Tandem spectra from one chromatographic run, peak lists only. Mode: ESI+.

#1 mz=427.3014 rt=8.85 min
Mz <- c(121.097, 165.089, 205.086, 287.043, 300.082, 355.240, 361.838, 379.259, 425.284, 425.494, 425.794, 427.304)
rel <- c(8, 9, 7, 9, 8, 14, 5, 13, 8, 11, 9, 100)

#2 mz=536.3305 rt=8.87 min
Mz <- c(101.098, 133.101, 142.030, 175.140, 221.134, 251.042, 253.043, 254.249, 282.280, 283.301, 299.317, 352.253, 365.166, 371.100, 421.238, 477.290, 478.293, 534.570)
rel <- c(24, 18, 25, 25, 20, 20, 41, 38, 100, 19, 29, 18, 90, 35, 24, 60, 46, 34)

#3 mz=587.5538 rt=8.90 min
Mz <- c(75.045, 111.113, 175.136, 182.112, 189.133, 203.173, 223.172, 226.218, 233.171, 285.239, 289.218, 297.243, 310.310, 426.952, 497.283, 584.335, 584.535, 587.551)
rel <- c(6, 5, 4, 4, 6, 5, 4, 5, 4, 5, 5, 5, 5, 4, 5, 5, 6, 100)

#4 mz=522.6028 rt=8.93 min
Mz <- c(89.042, 109.097, 190.903, 208.908, 217.030, 229.140, 239.192, 258.158, 290.821, 299.057, 311.101, 321.202, 429.275, 480.507, 502.397, 505.127, 520.575, 522.600)
rel <- c(7, 4, 17, 5, 5, 5, 7, 5, 6, 7, 5, 4, 6, 5, 5, 6, 5, 100)

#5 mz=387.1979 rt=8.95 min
Mz <- c(209.012, 240.088, 251.284, 255.125, 256.106, 283.158, 323.803, 338.339, 339.349, 341.189, 367.268, 385.258, 385.299, 387.203)
rel <- c(6, 6, 7, 5, 7, 5, 10, 6, 11, 13, 5, 27, 11, 100)

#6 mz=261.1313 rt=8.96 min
Mz <- c(91.985, 190.081, 201.170, 231.029, 244.091, 261.132)
rel <- c(8, 5, 6, 6, 7, 100)

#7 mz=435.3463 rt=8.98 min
Mz <- c(98.984, 100.991, 116.994, 177.165, 241.199, 267.172, 268.172, 319.169, 377.179, 393.322, 421.363, 433.017, 433.263, 433.298)
rel <- c(100, 1, 10, 2, 2, 4, 1, 2, 2, 3, 2, 2, 2, 2)

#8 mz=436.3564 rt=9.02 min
Mz <- c(79.055, 85.103, 98.984, 100.985, 108.987, 116.996, 118.993, 151.077, 177.165, 195.002, 223.043, 223.164, 227.203, 267.168, 297.209, 344.196, 378.271, 381.163)
rel <- c(2, 2, 100, 1, 1, 11, 1, 1, 1, 1, 1, 2, 3, 4, 2, 1, 2, 1)

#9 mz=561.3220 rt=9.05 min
Mz <- c(76.927, 83.086, 117.091, 244.164, 265.941, 279.173, 281.298, 282.279, 283.280, 299.315, 309.326, 310.310, 327.336, 328.346, 367.360, 457.280, 559.378, 561.319)
rel <- c(3, 3, 5, 3, 3, 3, 6, 82, 6, 9, 14, 100, 12, 3, 3, 6, 24, 18)

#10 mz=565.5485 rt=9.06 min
Mz <- c(100.090, 113.980, 147.094, 223.258, 281.295, 282.280, 283.282, 299.306, 300.311, 309.328, 310.311, 311.314, 312.322, 327.337, 328.338, 547.544, 562.346, 563.371)
rel <- c(1, 1, 2, 2, 14, 100, 22, 13, 4, 12, 95, 20, 2, 17, 5, 1, 2, 2)

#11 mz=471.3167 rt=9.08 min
Mz <- c(105.069, 126.022, 213.073, 241.150, 400.260, 451.341, 452.369, 468.303, 468.462, 468.546, 469.314)
rel <- c(45, 61, 26, 50, 32, 31, 40, 47, 44, 31, 100)

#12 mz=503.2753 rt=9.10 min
Mz <- c(133.104, 148.111, 163.075, 175.146, 228.981, 256.266, 301.061, 331.161, 333.123, 412.292, 431.383, 457.288, 458.301, 460.303, 500.370, 500.452, 501.311, 501.368)
rel <- c(46, 54, 71, 56, 100, 61, 56, 56, 71, 49, 61, 76, 76, 51, 41, 49, 59, 59)

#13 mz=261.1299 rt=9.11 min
Mz <- c(231.026, 243.208, 261.133)
rel <- c(5, 6, 100)

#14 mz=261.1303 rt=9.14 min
Mz <- c(147.077, 149.137, 159.079, 160.110, 231.028, 261.129)
rel <- c(10, 6, 8, 8, 6, 100)

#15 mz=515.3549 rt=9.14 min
Mz <- c(146.122, 165.092, 175.132, 180.873, 192.904, 207.111, 233.137, 268.822, 274.272, 333.323, 349.120, 502.332, 512.120, 512.384, 512.506, 513.284, 513.380, 515.349)
rel <- c(10, 7, 9, 8, 7, 8, 9, 8, 8, 7, 7, 8, 6, 9, 18, 9, 21, 100)

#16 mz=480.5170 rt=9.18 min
Mz <- c(87.046, 99.986, 109.101, 137.059, 138.134, 228.993, 256.260, 268.306, 282.278, 299.309, 310.314, 311.281, 359.258, 398.048, 400.353, 440.434, 471.077, 480.516)
rel <- c(15, 8, 7, 6, 7, 7, 10, 8, 6, 7, 9, 11, 11, 7, 11, 6, 7, 100)

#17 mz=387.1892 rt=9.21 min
Mz <- c(152.154, 167.148, 219.128, 243.055, 280.725, 283.152, 295.183, 301.037, 318.991, 339.335, 341.188, 385.216, 385.258, 385.296)
rel <- c(28, 31, 29, 23, 19, 17, 23, 21, 31, 24, 31, 21, 100, 23)

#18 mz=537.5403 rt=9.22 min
Mz <- c(237.223, 239.237, 281.299, 282.278, 283.286, 295.063, 296.294, 299.307, 300.310, 311.293, 363.123, 367.089, 422.218, 478.296, 497.276, 517.513, 534.497, 537.537)
rel <- c(10, 11, 12, 100, 9, 9, 9, 18, 17, 11, 10, 11, 9, 9, 9, 10, 12, 47)

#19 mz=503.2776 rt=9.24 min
Mz <- c(117.090, 139.080, 172.081, 175.130, 219.046, 245.155, 279.238, 286.808, 343.317, 399.244, 428.265, 447.099, 457.283, 459.290, 500.460, 501.344, 501.397, 503.281)
rel <- c(8, 8, 9, 8, 8, 7, 14, 7, 7, 7, 10, 6, 15, 7, 10, 39, 7, 100)

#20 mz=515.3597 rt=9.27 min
Mz <- c(85.029, 89.060, 98.983, 115.078, 123.080, 175.135, 185.945, 191.911, 227.879, 311.291, 390.758, 408.179, 451.385, 469.326, 470.278, 506.367, 513.357, 515.357)
rel <- c(9, 7, 7, 8, 8, 8, 8, 10, 9, 9, 9, 8, 7, 16, 7, 11, 8, 100)

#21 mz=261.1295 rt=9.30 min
Mz <- c(111.084, 162.053, 172.113, 176.062, 188.856, 231.032, 246.053)
rel <- c(47, 42, 65, 47, 51, 100, 84)

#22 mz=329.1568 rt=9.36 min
Mz <- c(85.030, 90.976, 218.872, 283.148, 327.217, 327.382, 329.160)
rel <- c(11, 9, 7, 9, 24, 9, 100)

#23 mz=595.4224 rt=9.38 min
Mz <- c(117.091, 186.126, 208.205, 224.235, 236.238, 237.242, 254.243, 264.268, 265.278, 282.277, 292.297, 300.063, 355.079, 576.573, 577.572, 578.563, 578.586, 593.596)
rel <- c(6, 17, 7, 8, 88, 10, 8, 50, 9, 6, 6, 6, 6, 100, 47, 7, 8, 9)

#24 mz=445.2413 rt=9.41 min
Mz <- c(107.952, 124.087, 134.087, 137.093, 140.044, 246.219, 313.217, 358.999, 359.029, 399.231, 400.236, 429.074, 429.122, 443.255, 443.319, 443.402, 443.449, 445.246)
rel <- c(6, 7, 7, 7, 8, 6, 8, 6, 13, 13, 5, 6, 11, 7, 29, 6, 6, 100)

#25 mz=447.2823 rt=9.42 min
Mz <- c(107.965, 109.102, 137.059, 175.132, 178.060, 221.123, 283.156, 341.195, 359.032, 399.233, 400.012, 401.222, 428.370, 428.986, 443.334, 445.238, 445.315, 447.288)
rel <- c(3, 8, 5, 3, 5, 5, 4, 6, 4, 14, 5, 4, 5, 4, 4, 100, 13, 14)

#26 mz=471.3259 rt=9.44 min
Mz <- c(87.042, 245.100, 249.137, 281.817, 284.808, 411.214, 423.342, 428.280, 454.979, 462.868, 468.354, 468.490, 468.550, 469.261, 469.354)
rel <- c(51, 36, 48, 46, 38, 36, 46, 33, 43, 66, 100, 34, 57, 44, 62)

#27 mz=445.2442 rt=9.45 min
Mz <- c(139.106, 171.139, 187.110, 269.167, 275.896, 289.855, 341.199, 353.230, 360.025, 362.031, 399.228, 400.242, 424.409, 430.054, 443.239, 443.336, 445.242)
rel <- c(8, 5, 6, 10, 8, 7, 10, 6, 7, 6, 28, 4, 7, 5, 9, 40, 100)

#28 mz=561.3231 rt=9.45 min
Mz <- c(87.045, 109.066, 124.089, 157.125, 190.903, 281.296, 282.282, 288.262, 299.305, 310.313, 322.280, 411.261, 515.320, 516.317, 545.339, 559.382, 559.512, 561.328)
rel <- c(8, 6, 10, 10, 7, 10, 19, 9, 10, 66, 6, 6, 9, 13, 7, 100, 24, 96)

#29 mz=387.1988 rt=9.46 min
Mz <- c(89.059, 178.098, 183.058, 325.147, 339.255, 339.340, 341.197, 371.223, 385.259, 387.198)
rel <- c(6, 7, 11, 5, 6, 7, 17, 7, 69, 100)

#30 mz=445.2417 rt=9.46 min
Mz <- c(101.093, 149.055, 158.116, 163.050, 167.060, 186.158, 209.890, 212.039, 250.195, 323.980, 341.197, 345.204, 399.221, 400.189, 400.222, 442.448, 443.331, 445.243)
rel <- c(6, 7, 5, 7, 6, 5, 5, 6, 8, 5, 6, 7, 6, 5, 7, 7, 37, 100)

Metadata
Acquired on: maXis
Study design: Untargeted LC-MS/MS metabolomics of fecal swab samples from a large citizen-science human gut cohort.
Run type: blank
Project: AmericanGut3K dataset
Repository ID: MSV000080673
